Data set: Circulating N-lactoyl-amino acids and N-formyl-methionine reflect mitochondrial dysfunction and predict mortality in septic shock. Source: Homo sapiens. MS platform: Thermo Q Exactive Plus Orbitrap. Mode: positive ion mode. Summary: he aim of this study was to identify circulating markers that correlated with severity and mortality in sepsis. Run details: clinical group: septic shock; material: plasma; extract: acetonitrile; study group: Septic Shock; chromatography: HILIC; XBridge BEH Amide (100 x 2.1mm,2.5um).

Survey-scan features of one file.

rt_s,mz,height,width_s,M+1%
112,199.144,8.8e4,12,-
112,798.540,8.6e4,16,-
112,207.027,8.4e4,9,-
112,230.047,8.3e4,7,-
112,350.017,8.0e4,12,-
113,245.060,1.5e6,14,-
113,87.055,1.0e6,6,-
113,126.008,7.6e4,14,-
113,188.085,6.5e4,9,-
115,267.052,1.5e6,12,-
115,247.075,8.9e5,14,-
115,511.115,6.9e5,9,16
115,200.103,6.0e5,14,-
115,245.087,4.1e5,15,-
115,125.004,3.4e5,17,-
115,551.055,3.2e5,12,-
115,245.091,3.0e5,10,-
115,901.804,2.7e5,40,-
115,178.090,2.7e5,13,-
115,179.093,1.1e5,12,-
115,89.059,9.7e4,5,-
115,164.040,8.7e4,15,-
115,116.107,6.7e4,22,-
116,239.149,1.1e6,14,11
116,433.284,9.3e5,20,-
116,283.175,8.8e5,15,15
116,175.087,7.8e5,19,11
116,327.201,7.4e5,16,19
116,132.068,6.6e5,10,-
116,874.785,5.9e5,42,55
116,208.057,5.8e5,19,-
116,283.122,5.3e5,17,-
116,413.110,4.1e5,12,27
116,256.175,3.9e5,15,-
116,224.061,3.8e5,20,-
116,123.055,3.2e5,12,-
116,371.228,3.0e5,17,-
116,224.057,2.7e5,24,-
116,372.259,2.3e5,15,-
116,127.015,2.3e5,16,-
116,252.116,2.1e5,13,-
116,165.048,2.0e5,17,-
116,437.236,1.9e5,17,-
116,305.157,1.9e5,14,-
116,346.233,1.7e5,16,-
116,409.183,1.6e5,15,-
116,84.284,1.4e5,14,-
116,245.026,1.4e5,10,-
116,284.207,1.4e5,12,-
116,271.130,1.4e5,14,-
116,348.019,1.3e5,16,-
116,227.175,1.2e5,12,-
116,416.285,1.1e5,16,-
116,849.773,1.1e5,42,-
116,88.039,9.5e4,13,-
116,193.043,9.1e4,12,-
116,190.090,8.6e4,10,-
116,228.063,7.7e4,12,-
116,509.175,6.5e4,7,-
116,222.070,6.2e4,7,-
117,195.123,8.2e5,13,-
117,181.043,2.2e5,16,-
117,328.233,2.0e5,13,-
117,190.065,1.7e5,15,-
117,263.025,8.6e4,7,-
117,261.130,6.2e4,12,-
118,207.159,1.3e5,10,-
118,119.090,9.6e4,19,-
118,131.060,8.9e4,15,-
119,270.127,8.8e5,16,-
119,564.359,6.8e5,21,-
119,207.067,3.9e5,19,-
119,393.209,3.0e5,17,29
119,301.205,2.8e5,15,-
119,390.259,2.4e5,19,-
119,185.118,2.0e5,14,-
119,247.052,1.5e5,15,-
119,133.086,1.1e5,13,-
119,139.032,1.1e5,15,-
119,283.047,8.4e4,10,-
119,481.262,7.9e4,14,-
119,266.173,7.2e4,20,-
119,132.044,6.7e4,7,-
119,173.071,6.3e4,26,-
120,345.231,1.0e6,16,-
120,303.112,9.1e5,17,-
120,258.066,6.0e5,15,-
120,214.065,4.4e5,15,-
120,349.183,3.5e5,17,-
120,244.185,2.1e5,13,-
120,434.286,2.1e5,17,-
120,469.147,1.7e5,16,-
120,101.071,1.6e5,14,-
120,365.157,1.5e5,15,-
120,221.038,1.2e5,21,-
120,240.057,9.7e4,24,-
120,240.181,9.5e4,8,-
120,415.254,8.4e4,14,-
122,185.137,3.2e5,10,-
122,185.122,2.5e5,10,-
